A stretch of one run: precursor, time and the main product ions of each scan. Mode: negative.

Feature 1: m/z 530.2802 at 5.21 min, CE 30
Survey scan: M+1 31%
strong (>30%): 530.2803
weak (<5%): 58.0623 122.9750 164.2023 188.0621 241.9117 271.0645

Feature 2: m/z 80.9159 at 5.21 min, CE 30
strong (>30%): 80.9159
weak (<5%): 80.8688 80.9614 80.9644

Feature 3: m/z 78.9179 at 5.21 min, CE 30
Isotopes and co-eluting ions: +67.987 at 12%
strong (>30%): 78.9180
weak (<5%): 78.8726 78.9645

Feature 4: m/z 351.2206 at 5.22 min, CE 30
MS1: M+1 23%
strong (>30%): 255.2332 351.2180
medium (5-30%): 176.9288 194.9395 269.2126 269.2491 332.8449
weak (<5%): 218.9395 244.9553 254.9073 274.8813 290.8403 292.8923 308.8525

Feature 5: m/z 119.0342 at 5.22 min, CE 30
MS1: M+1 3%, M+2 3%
strong (>30%): 79.9564
medium (5-30%): 50.1580 54.0996 59.0307 61.4604 70.3062 87.3263 88.2126 110.4731 115.8806

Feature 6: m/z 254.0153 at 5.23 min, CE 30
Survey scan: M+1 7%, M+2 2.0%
strong (>30%): 61.9873

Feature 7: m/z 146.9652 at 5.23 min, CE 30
strong (>30%): 61.9873
weak (<5%): 57.9746 96.9046

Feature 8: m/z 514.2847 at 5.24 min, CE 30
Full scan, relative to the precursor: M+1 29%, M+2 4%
strong (>30%): 514.2850

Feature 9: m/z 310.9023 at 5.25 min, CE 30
strong (>30%): 274.8812 292.8918
weak (<5%): 232.9246

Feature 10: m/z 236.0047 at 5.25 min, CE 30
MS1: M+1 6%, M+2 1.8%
strong (>30%): 61.9873
medium (5-30%): 59.0128 142.9978
weak (<5%): 217.9093

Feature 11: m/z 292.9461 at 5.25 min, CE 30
strong (>30%): 274.8812
medium (5-30%): 232.9247

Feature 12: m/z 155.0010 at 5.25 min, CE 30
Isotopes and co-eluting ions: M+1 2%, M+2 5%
strong (>30%): 59.0128
weak (<5%): 136.9360

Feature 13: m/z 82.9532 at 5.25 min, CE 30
strong (>30%): 82.9532
weak (<5%): 55.0179 66.9582

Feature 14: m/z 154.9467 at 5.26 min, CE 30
strong (>30%): 59.0128 154.9468
weak (<5%): 136.9361

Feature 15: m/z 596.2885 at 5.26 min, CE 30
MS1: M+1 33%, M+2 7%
strong (>30%): 514.2848
weak (<5%): 536.2667

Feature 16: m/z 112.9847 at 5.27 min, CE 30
strong (>30%): 68.9947
weak (<5%): 72.9920 112.9840 112.9875

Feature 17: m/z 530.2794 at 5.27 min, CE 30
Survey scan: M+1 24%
strong (>30%): 530.2802
weak (<5%): 58.9390 115.9805 122.9749 226.9809 279.3259 464.4909

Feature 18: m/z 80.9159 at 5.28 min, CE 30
strong (>30%): 80.9160
weak (<5%): 80.8689 80.9617 80.9645

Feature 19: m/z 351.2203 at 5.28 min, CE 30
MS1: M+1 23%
strong (>30%): 255.2330 351.2174
medium (5-30%): 176.9288 194.9394 269.2486 332.8448
weak (<5%): 154.9467 172.9572 216.9601 218.9395 269.2122 274.8806 292.8912 308.8521

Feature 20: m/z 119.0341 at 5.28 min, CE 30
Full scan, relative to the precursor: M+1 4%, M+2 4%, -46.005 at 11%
strong (>30%): 79.9564
medium (5-30%): 61.9874 79.0144 79.0613

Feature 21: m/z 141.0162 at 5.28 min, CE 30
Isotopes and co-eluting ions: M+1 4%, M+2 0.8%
strong (>30%): 59.0129
medium (5-30%): 66.7981 67.6218 68.2409 135.7008 141.0196
weak (<5%): 136.6133

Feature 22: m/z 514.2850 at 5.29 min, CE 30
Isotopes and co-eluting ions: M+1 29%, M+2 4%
strong (>30%): 514.2849

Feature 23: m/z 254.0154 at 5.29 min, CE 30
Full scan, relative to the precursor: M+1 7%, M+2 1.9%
strong (>30%): 61.9873

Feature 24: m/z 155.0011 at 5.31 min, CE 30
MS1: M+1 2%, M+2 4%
strong (>30%): 59.0128
weak (<5%): 136.9360

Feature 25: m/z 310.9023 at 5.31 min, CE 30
strong (>30%): 274.8812 292.8918
weak (<5%): 232.9247

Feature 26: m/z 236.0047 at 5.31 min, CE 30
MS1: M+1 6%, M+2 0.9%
strong (>30%): 61.9874
medium (5-30%): 59.0128 142.9980
weak (<5%): 217.9097

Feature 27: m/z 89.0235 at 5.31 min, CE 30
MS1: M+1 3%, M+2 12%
strong (>30%): 89.0235
weak (<5%): 61.0508 62.0027 71.0128 73.9921 87.0079

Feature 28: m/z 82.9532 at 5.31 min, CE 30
strong (>30%): 82.9532
weak (<5%): 55.0179 66.9582

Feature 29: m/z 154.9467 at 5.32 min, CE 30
strong (>30%): 59.0128 154.9467
weak (<5%): 58.9835 136.9360

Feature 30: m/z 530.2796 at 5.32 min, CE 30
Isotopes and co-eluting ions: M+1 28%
strong (>30%): 530.2800
weak (<5%): 97.9758 122.9747 300.0358 352.3422 367.1710 390.2204 391.6944

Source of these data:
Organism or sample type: Mus musculus
MS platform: Thermo Q Exactive HF-X Orbitrap
Method: HILIC negative mode
Material: Liver
Extract: acetonitrile/methanol/water 4/4/2
Treatment: fed (control)
Genotype: wild type
Study: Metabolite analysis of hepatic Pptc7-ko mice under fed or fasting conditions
